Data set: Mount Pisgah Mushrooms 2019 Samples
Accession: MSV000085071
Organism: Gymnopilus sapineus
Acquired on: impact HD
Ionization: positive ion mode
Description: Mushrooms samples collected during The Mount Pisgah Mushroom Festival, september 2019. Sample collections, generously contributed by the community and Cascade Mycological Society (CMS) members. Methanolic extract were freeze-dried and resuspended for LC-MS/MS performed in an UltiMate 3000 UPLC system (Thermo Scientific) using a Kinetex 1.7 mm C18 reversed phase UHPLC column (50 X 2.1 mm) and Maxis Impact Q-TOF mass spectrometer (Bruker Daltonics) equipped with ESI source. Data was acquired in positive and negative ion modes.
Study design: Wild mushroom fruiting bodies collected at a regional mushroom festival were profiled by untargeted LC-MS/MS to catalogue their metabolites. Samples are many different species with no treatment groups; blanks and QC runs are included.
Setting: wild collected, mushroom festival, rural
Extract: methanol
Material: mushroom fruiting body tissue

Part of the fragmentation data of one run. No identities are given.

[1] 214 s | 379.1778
105.0428 3
118.0244 26
120.0555 6
130.0256 4
186.0932 100
187.0958 10
203.0518 2
222.0965 2

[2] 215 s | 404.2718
300.1839 3
330.1962 4
348.2072 3
402.2568 100
404.2711 21

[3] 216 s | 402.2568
131.0245 2
173.1005 1
188.0878 2
273.1596 1
300.1845 3
301.1899 2
302.1994 1
400.2411 2
402.2571 100

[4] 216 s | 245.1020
79.0246 2
103.0275 4
105.0431 100
106.0464 3
117.0445 4
134.0727 33
141.0462 3
143.0629 3
156.0720 12
171.0966 5
199.0943 3

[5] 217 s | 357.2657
72.0499 19
84.0517 44
88.0103 10
98.0686 5
105.0425 4
144.0793 24
169.1490 12
197.1470 6
198.1667 100
199.1703 8
200.1102 12
231.1548 4
241.1410 5
243.1547 32

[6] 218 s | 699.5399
147.0208 12
161.1106 4
243.0504 5
300.1109 9
437.1466 4
538.2664 3
622.0226 8
696.3435 3
696.4027 6
697.3655 5
697.3901 5
697.4355 7
697.5229 57
699.5381 100

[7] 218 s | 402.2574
105.0443 8
147.0212 4
197.0775 2
213.0375 4
213.1272 3
284.1875 4
302.1993 5
312.1834 4
330.1976 36
331.1990 5
348.2082 100
349.2104 17
400.2404 6
402.2573 39

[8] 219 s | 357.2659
72.0500 43
84.0516 98
85.0563 5
86.0671 5
88.0106 19
98.0690 12
105.0428 7
144.0788 30
169.1491 18
197.1466 7
198.1671 100
199.1698 16
200.1103 12
243.1541 25

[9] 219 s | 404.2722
105.0428 1
147.0227 1
202.1405 1
220.1159 1
246.1328 1
302.2010 1
312.1846 1
330.1967 8
331.1968 2
348.2079 25
349.2118 5
350.2144 1
402.2579 9
404.2724 100

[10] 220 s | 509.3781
105.0422 17
120.0581 7
137.0364 8
163.1260 7
173.1116 8
243.0492 7
275.1856 6
349.2280 7
422.3199 7
441.3655 8
506.3132 16
507.2615 13
507.3227 38
509.3786 100

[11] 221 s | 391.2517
72.0500 22
84.0516 60
105.0418 7
132.0570 89
133.0600 13
147.0216 8
156.0540 6
178.0665 80
179.0701 8
198.1668 100
199.1707 15
203.1348 10
231.0492 16
277.1422 25

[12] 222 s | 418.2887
246.1335 1
248.1135 1
284.1879 1
302.2003 2
312.1848 3
313.1880 1
330.1966 25
331.2000 6
332.2029 1
348.2076 20
349.2112 6
350.2122 1
416.2730 1
418.2888 100

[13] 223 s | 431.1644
105.0431 4
145.0049 4
147.0580 4
163.0178 100
164.0209 12
247.0453 11
259.0461 44
260.0487 7
285.0619 6
341.1270 8
369.1243 19
370.1282 4
395.1425 9
413.1521 9

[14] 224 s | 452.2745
79.0237 1
103.0273 1
105.0432 20
106.0467 2
250.1456 1
330.1965 2
331.2008 1
348.2076 2
384.1723 1
450.2588 2
450.3121 1
452.2744 100

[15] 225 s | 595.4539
307.1407 1
348.2092 4
349.2115 1
495.3620 1
549.3306 1
577.4449 1
593.3202 1
593.3983 1
595.4541 100

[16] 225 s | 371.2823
86.0673 48
88.0099 9
98.0690 90
99.0719 5
105.0419 5
127.0981 9
144.0787 13
155.0957 25
183.1664 8
201.1059 19
212.1830 100
213.1865 9
245.1684 3
257.1718 24

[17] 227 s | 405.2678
86.0671 37
98.0686 44
120.0554 66
121.0602 8
132.0565 100
133.0603 13
144.0783 10
147.0193 9
178.0662 18
212.1834 58
213.1868 11
245.1488 8
246.1698 23
291.1581 39

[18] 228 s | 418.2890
302.2000 1
312.1858 1
330.1967 10
331.2013 3
332.2120 1
348.2080 30
349.2110 8
350.2201 3
416.2729 2
418.2890 100

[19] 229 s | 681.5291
353.2207 3
354.2254 1
679.5039 1
681.5289 100

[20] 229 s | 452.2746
103.0269 1
105.0429 24
106.0467 2
107.0588 1
121.0775 1
330.1975 2
348.2083 2
349.2118 1
350.2206 1
408.3052 3
409.3094 1
450.2602 1
450.3101 1
452.2743 100

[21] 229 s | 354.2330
105.0428 4
107.0583 3
133.0771 2
145.0769 2
168.0595 7
169.0670 2
238.1420 3
239.1491 3
266.1398 21
267.1442 4
284.1522 85
285.1544 17
310.1312 2
354.2337 100

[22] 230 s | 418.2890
188.1249 1
216.1579 1
302.2010 1
312.1850 1
330.1971 5
331.1997 1
348.2083 11
349.2114 2
350.2191 1
418.2891 100

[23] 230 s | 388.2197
103.0279 2
105.0433 42
106.0464 4
266.1414 2
272.1295 1
284.1519 7
285.1570 1
388.2196 100

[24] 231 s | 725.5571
121.0759 1
135.0921 1
147.0942 1
149.1102 1
161.1109 1
163.1267 1
189.1461 1
203.1611 1
217.1765 1
601.5336 2
602.5350 1
619.5447 1
723.5343 1
725.5566 100

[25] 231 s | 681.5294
135.0935 1
149.1079 1
163.1252 1
189.1455 1
351.2042 2
353.2210 1
559.4843 1
560.4900 1
577.4961 1
622.0276 1
679.4004 1
679.5082 2
681.5294 100

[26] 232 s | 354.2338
105.0432 1
145.0776 1
147.0213 1
168.0605 4
169.0672 1
175.0922 1
182.0777 1
238.1433 5
239.1481 1
266.1404 15
267.1428 3
284.1526 36
285.1567 6
354.2341 100

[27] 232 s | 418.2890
147.0215 100
148.0251 34
231.0489 12
232.0536 7
243.0500 56
244.0535 32
325.1337 7
326.1367 11
348.2072 9
353.1299 9
354.1326 15
380.1502 9
398.1606 9
418.2891 81

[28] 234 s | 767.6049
95.0576 1
149.1106 1
189.1466 1
351.2027 1
437.1522 5
438.1541 1
511.2744 1
627.5533 1
645.5589 2
663.5727 1
765.4191 1
765.4632 1
765.5529 10
767.6039 100

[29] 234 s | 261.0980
119.0595 25
128.0375 17
129.0466 16
141.0462 28
142.0555 16
143.0639 20
147.0231 11
155.0623 12
156.0713 100
157.0773 14
169.0805 21
171.0953 37
199.0934 10
215.0901 15

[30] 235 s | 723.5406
109.0746 1
121.0761 1
135.0922 1
149.1097 1
161.1116 1
163.1263 1
175.1281 1
177.1441 1
189.1444 1
203.1614 1
601.5302 1
619.5407 1
705.5328 1
723.5410 100

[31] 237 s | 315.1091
91.0285 8
93.0422 8
105.0429 13
107.0578 8
133.0772 8
147.0944 23
149.1104 8
154.1362 9
159.0573 21
159.0933 9
169.0806 15
197.0769 12
200.1448 14
315.1100 100

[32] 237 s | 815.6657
109.0751 10
135.0932 9
149.1098 10
161.1115 10
163.1278 11
203.1620 8
671.5786 15
672.5828 8
689.5870 15
690.5906 8
707.6011 11
811.6302 21
812.6348 100
813.6365 36

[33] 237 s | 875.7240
109.0746 71
121.0762 64
135.0932 88
149.1101 100
161.1113 72
163.1274 97
175.1283 61
177.1440 66
189.1453 86
203.1618 79
613.5345 64
631.5460 100
649.5565 97
713.6253 64

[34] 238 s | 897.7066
109.0739 1
149.1105 1
161.1109 1
163.1273 1
189.1442 1
203.1608 1
229.1799 1
457.3315 1
457.8326 1
739.6396 1
757.6531 1
775.6595 1
895.6906 6
897.7056 100

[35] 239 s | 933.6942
135.0934 41
147.0949 30
149.1103 43
161.1116 30
163.1271 42
189.1453 43
203.1620 45
545.4696 86
546.4727 36
707.5267 52
725.5373 100
726.5424 52
789.6081 38
807.6166 31

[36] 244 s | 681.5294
681.5297 100

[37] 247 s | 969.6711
149.1099 5
177.1445 4
215.1618 4
333.1639 42
351.1752 100
352.1796 4
369.1868 83
387.1980 4
627.3931 31
645.4044 44
663.4152 90
663.5243 6
825.5773 5
843.5957 5

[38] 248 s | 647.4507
317.1980 18
318.2017 4
335.2094 100
336.2128 21
337.2155 2

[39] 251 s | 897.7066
457.3320 1
895.6904 4
897.7062 100

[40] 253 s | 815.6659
95.0578 7
109.0751 8
135.0938 8
149.1091 10
163.1264 7
653.5665 8
671.5764 13
672.5799 9
689.5885 13
690.5953 8
707.5998 10
811.6321 23
812.6345 100
813.6388 37

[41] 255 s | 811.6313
653.5690 1
671.5798 1
809.6151 3
811.6309 100

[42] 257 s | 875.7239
95.0575 12
109.0749 14
121.0765 12
123.0921 12
135.0930 15
149.1105 22
163.1270 16
177.1445 15
185.0979 11
713.6227 11
731.6364 100
732.6393 58
733.6434 16
749.6470 11

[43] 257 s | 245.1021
128.0383 12
129.0446 11
131.0613 10
141.0467 30
142.0537 16
143.0629 23
155.0635 18
156.0717 100
157.0776 17
158.0856 6
166.0560 5
171.0962 41
184.0683 7
199.0936 19

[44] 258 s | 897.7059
109.0735 2
121.0761 2
123.0916 2
135.0939 1
149.1099 2
163.1272 2
177.1442 2
189.1442 2
581.4742 2
893.6736 2
894.6024 2
894.6738 4
895.6902 36
897.7056 100

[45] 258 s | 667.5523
121.0756 7
135.0933 7
147.0939 7
149.1102 10
161.1113 9
163.1270 10
175.1275 6
189.1446 6
203.1626 7
559.4842 10
577.4972 14
578.4990 6
664.5218 100
665.5246 31

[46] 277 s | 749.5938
95.0573 2
109.0750 3
121.0766 2
135.0932 3
147.0947 2
149.1100 3
161.1115 3
163.1268 2
203.1613 2
310.1167 2
437.1886 3
645.5604 2
747.5750 4
749.5929 100

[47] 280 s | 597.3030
81.0400 4
95.0580 5
98.9564 6
109.0744 6
121.0761 4
147.0946 4
149.1092 4
154.9885 17
173.0019 6
261.0227 5
263.2225 8
335.0626 4
337.2644 100
338.2681 23

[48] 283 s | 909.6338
135.0927 1
149.1092 1
163.1270 1
859.5978 4
860.5992 2
877.6075 44
878.6114 23
879.6144 7
880.6149 1
891.6219 2
909.6339 100

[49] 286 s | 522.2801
81.0401 5
88.0108 10
95.0580 7
98.9566 11
106.0232 6
109.0746 6
154.9883 15
173.0006 16
184.0539 34
245.2111 5
263.2223 10
337.2637 100
338.2672 27
350.2596 13

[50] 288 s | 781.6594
95.0576 2
109.0745 2
135.0940 2
147.0943 2
149.1096 4
161.1106 3
163.1270 3
184.0541 3
203.1613 3
655.5817 7
656.5849 5
777.6237 20
778.6287 100
779.6319 32

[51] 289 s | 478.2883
81.0402 3
95.0578 5
98.9568 3
109.0750 3
135.0934 2
154.9888 4
173.0007 3
216.0462 2
263.2233 5
306.2678 17
307.2712 4
337.2638 100
338.2673 24
339.2703 3

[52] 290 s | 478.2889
81.0406 4
95.0580 6
98.9570 3
107.0583 4
109.0747 6
135.0942 3
154.9899 4
216.0460 3
263.2236 5
306.2681 20
307.2713 4
337.2641 100
338.2670 23
339.2696 4

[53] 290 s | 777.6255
397.2896 1
397.7921 1
775.6096 1
777.6255 100

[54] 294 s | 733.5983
366.2706 1
375.2758 1
375.7770 1
733.5985 100

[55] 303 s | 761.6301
389.2916 1
759.6160 2
761.6309 100

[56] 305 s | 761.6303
759.6148 12
761.6305 100

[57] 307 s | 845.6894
109.0744 1
123.0921 1
149.1105 1
184.0539 1
228.0863 1
274.0936 1
431.3215 2
431.8241 1
843.6726 8
845.6889 100

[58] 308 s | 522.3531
81.0405 3
86.0675 6
95.0576 3
104.0804 24
121.0757 3
124.9753 6
135.0936 3
184.0543 100
185.0576 6
243.0509 4
337.2664 4
339.2778 5
504.3396 5
522.3535 13

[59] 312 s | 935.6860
135.0939 1
159.0955 1
189.1448 1
337.1971 1
339.1797 2
355.2050 2
537.2893 2
775.5813 1
793.5920 2
931.7638 15
932.7670 20
933.6898 3
933.7743 16
935.6855 100

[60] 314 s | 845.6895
109.0737 1
123.0912 1
135.0930 1
149.1106 1
161.1117 1
163.1263 1
177.1416 1
184.0537 1
189.1474 1
313.1052 1
435.3193 1
715.4032 1
843.6739 6
845.6890 100
